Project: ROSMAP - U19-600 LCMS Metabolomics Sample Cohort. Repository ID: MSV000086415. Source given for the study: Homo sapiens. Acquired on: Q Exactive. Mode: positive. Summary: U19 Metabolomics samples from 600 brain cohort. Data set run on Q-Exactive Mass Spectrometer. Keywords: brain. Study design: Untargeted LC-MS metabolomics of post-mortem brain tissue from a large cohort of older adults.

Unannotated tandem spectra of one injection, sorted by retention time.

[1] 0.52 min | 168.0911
mz,intensity
104.058,3
120.081,28
121.084,100
122.088,12
132.053,4

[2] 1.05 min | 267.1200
mz,intensity
74.061,7
75.959,3
88.903,4
91.887,4
118.861,4
137.046,5
166.087,4
211.127,4
224.013,4
267.120,100

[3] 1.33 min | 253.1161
mz,intensity
132.970,11
150.980,5
169.930,12
187.941,5
193.084,100
194.087,8
211.941,6
212.936,11
213.923,7
230.947,6

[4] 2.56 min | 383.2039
mz,intensity
70.066,4
97.065,3
102.092,6
133.102,4
202.116,4
220.022,4
365.194,10
366.195,5
367.210,6
383.203,100

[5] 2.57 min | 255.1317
mz,intensity
83.022,5
99.045,4
111.081,30
195.099,100
196.103,11
221.153,3

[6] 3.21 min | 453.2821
mz,intensity
59.050,6
89.060,10
103.076,6
108.863,3
187.099,3
302.057,3
346.992,3
411.227,3
453.282,100

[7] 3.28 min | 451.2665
mz,intensity
65.025,2
67.050,3
80.943,3
89.093,3
130.865,3
173.011,3
174.960,4
373.205,3
433.255,4
451.266,100

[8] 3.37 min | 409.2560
mz,intensity
85.065,12
91.888,13
109.065,14
121.101,9
125.096,14
131.086,8
153.091,11
164.930,16
281.136,9
409.256,100

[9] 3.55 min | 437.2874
mz,intensity
55.014,2
107.086,3
153.090,3
223.020,3
334.355,3
351.793,2
419.276,3
437.287,100

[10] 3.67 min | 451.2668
mz,intensity
67.055,12
91.888,11
125.096,11
173.117,14
217.143,10
275.149,11
316.870,11
393.224,11
412.091,9
451.266,100

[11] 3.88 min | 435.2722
mz,intensity
81.071,8
95.065,7
99.081,11
194.115,17
251.056,10
263.162,7
265.072,11
296.230,7
395.463,9
435.272,100

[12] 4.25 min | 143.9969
mz,intensity
62.930,15
81.070,5
84.960,57
98.987,3
100.112,3
102.971,9
103.956,28
116.997,5
120.024,5
121.966,100

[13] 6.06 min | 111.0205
mz,intensity
69.046,8
78.000,7
87.005,92
88.005,100
89.003,40
95.025,3
96.010,6
97.010,49
98.008,14
98.962,3

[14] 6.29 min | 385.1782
mz,intensity
57.970,2
90.977,14
91.888,4
114.885,3
131.007,3
272.166,3
317.207,6
385.178,100

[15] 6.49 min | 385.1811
mz,intensity
90.977,29
102.867,10
140.985,17
143.000,11
169.016,15
170.996,13
189.006,30
191.001,23
219.837,10
385.178,100

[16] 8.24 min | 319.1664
mz,intensity
90.977,23
182.895,4
184.889,91
250.916,3
252.876,11
319.167,100

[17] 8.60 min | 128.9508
mz,intensity
77.999,12
86.007,7
87.005,100
96.010,9
111.969,5
113.964,69

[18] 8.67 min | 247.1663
mz,intensity
84.960,7
90.948,8
124.087,100
125.091,5
176.972,6
177.967,42
201.933,8
205.962,6
206.917,11
224.927,78

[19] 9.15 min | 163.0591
mz,intensity
55.935,20
84.960,100
90.948,26
105.935,25
116.966,33
116.998,34
139.030,20
139.982,90
141.025,25
144.992,20

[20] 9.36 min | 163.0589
mz,intensity
55.935,21
80.946,20
84.960,80
98.987,15
116.966,37
116.997,28
135.008,21
139.982,100
140.982,15
141.025,35

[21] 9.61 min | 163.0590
mz,intensity
80.946,18
84.960,61
98.987,20
116.967,24
116.997,18
135.008,17
139.030,23
139.982,100
140.982,9
141.025,29

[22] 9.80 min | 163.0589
mz,intensity
80.946,19
84.960,87
98.987,20
116.966,39
116.998,21
135.008,23
139.030,28
139.982,100
140.030,15
141.025,34

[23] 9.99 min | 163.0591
mz,intensity
80.946,18
84.960,83
98.987,20
102.971,13
116.966,27
116.997,23
135.008,24
139.029,24
139.982,100
141.025,28
